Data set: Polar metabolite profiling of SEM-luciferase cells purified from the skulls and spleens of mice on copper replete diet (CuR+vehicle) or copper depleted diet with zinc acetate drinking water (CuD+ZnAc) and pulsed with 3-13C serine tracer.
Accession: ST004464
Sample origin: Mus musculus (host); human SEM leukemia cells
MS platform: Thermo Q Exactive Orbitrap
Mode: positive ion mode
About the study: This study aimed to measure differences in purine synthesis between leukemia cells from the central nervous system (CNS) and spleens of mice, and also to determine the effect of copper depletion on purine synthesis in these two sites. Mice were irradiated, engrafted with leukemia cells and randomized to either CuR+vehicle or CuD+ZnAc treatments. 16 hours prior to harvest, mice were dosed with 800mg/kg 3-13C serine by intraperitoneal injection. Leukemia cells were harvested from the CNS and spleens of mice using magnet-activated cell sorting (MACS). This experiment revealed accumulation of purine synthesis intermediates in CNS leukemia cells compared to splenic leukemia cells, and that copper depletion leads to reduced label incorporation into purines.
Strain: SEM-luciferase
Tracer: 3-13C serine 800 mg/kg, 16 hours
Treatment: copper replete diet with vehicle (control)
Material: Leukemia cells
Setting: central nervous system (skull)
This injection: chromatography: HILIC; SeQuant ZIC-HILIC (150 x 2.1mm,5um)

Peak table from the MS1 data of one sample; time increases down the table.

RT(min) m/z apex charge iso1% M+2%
10.59 546.965 2.4e5 - - -
10.59 545.995 2.2e5 - - -
10.59 567.936 1.7e5 - - -
10.59 307.021 1.2e5 - - -
10.59 350.289 1.2e5 - - -
10.59 370.149 1.1e5 - - -
10.59 153.059 1.0e5 - - -
10.59 277.190 9.6e4 - - -
10.59 154.044 9.1e4 - - -
10.59 126.999 8.6e4 - - -
10.61 935.004 1.3e5 - - -
10.61 410.003 1.2e5 - - -
10.61 299.150 1.1e5 - - -
10.61 198.112 1.1e5 - - -
10.61 143.081 1.0e5 - - -
10.61 261.053 9.1e4 - - -
10.61 165.113 7.8e4 - - -
10.63 911.978 4.8e5 1 32 -
10.63 382.059 4.2e5 - - -
10.63 386.028 4.0e5 - - -
10.63 508.001 2.9e5 - - -
10.63 871.032 1.8e5 - - -
10.63 119.085 1.8e5 - - -
10.63 614.450 1.3e5 - - -
10.63 442.939 1.2e5 - - -
10.63 118.081 1.1e5 - - -
10.63 553.026 1.1e5 - - -
10.63 160.096 1.1e5 - - -
10.63 933.954 1.0e5 - - -
10.63 426.068 9.4e4 - - -
10.63 200.091 9.4e4 - - -
10.63 219.054 8.8e4 - - -
10.64 247.088 3.3e5 - - -
10.64 123.040 3.1e5 - - -
10.64 195.976 2.9e5 - - -
10.64 176.037 2.4e5 - - -
10.64 164.127 2.2e5 - - -
10.64 178.950 1.9e5 - - -
10.64 746.066 1.6e5 - - -
10.64 243.021 1.6e5 - - -
10.64 381.063 1.4e5 - - -
10.64 381.083 1.3e5 - - -
10.64 184.132 1.1e5 - - -
10.64 123.080 1.1e5 - - -
10.64 392.028 1.0e5 - - -
10.64 161.164 9.6e4 - - -
10.64 137.058 8.1e4 - - -
10.66 118.122 4.4e5 - - -
10.68 316.029 1.0e5 - - -
10.68 172.096 9.9e4 - - -
10.70 538.050 1.4e5 - - -
10.70 370.033 1.1e5 - - -
10.70 366.281 9.4e4 - - -
10.70 120.044 8.5e4 - - -
10.70 234.144 7.3e4 - - -
10.72 134.044 9.5e5 - - -
10.72 391.025 7.1e5 - - -
10.72 159.039 2.0e5 - - -
10.72 448.947 1.4e5 - - -
10.72 289.239 1.3e5 - - -
10.72 870.279 1.0e5 - - -
10.72 463.046 9.7e4 - - -
10.72 709.482 9.5e4 - - -
10.72 88.039 9.4e4 - - -
10.72 216.084 7.6e4 - - -
10.74 205.116 5.9e5 - - -
10.74 199.032 5.5e5 - - -
10.74 104.110 1.6e5 - - -
10.74 484.100 1.5e5 - - -
10.74 247.050 1.4e5 - - -
10.74 118.090 1.1e5 - - -
10.74 102.091 1.1e5 - - -
10.74 887.306 9.6e4 - - -
10.74 105.104 9.1e4 - - -
10.74 477.340 8.4e4 - - -
10.74 124.112 8.0e4 - - -
10.76 261.029 1.8e5 - - -
10.76 142.158 8.5e4 - - -
10.76 433.306 8.4e4 - - -
10.76 325.029 8.0e4 - - -
10.76 188.211 7.4e4 - - -
10.78 230.061 7.1e4 - - -
10.80 243.067 2.4e5 - - -
10.80 420.296 1.0e5 - - -
10.80 130.086 9.9e4 - - -
10.80 287.243 8.3e4 - - -
10.80 350.289 8.1e4 - - -
10.80 231.007 7.7e4 - - -
10.82 397.075 1.7e5 - - -
10.82 210.183 8.7e4 - - -
10.82 470.085 7.7e4 - - -
10.84 709.484 9.0e4 - - -
10.84 120.080 7.7e4 - - -
10.86 205.153 4.4e5 - - -
10.86 362.103 2.1e5 - - -
10.86 444.283 2.0e5 - - -
10.86 243.044 1.2e5 - - -
10.86 224.125 8.6e4 - - -
10.88 360.097 5.1e5 - - -
10.88 307.054 3.1e5 - - -
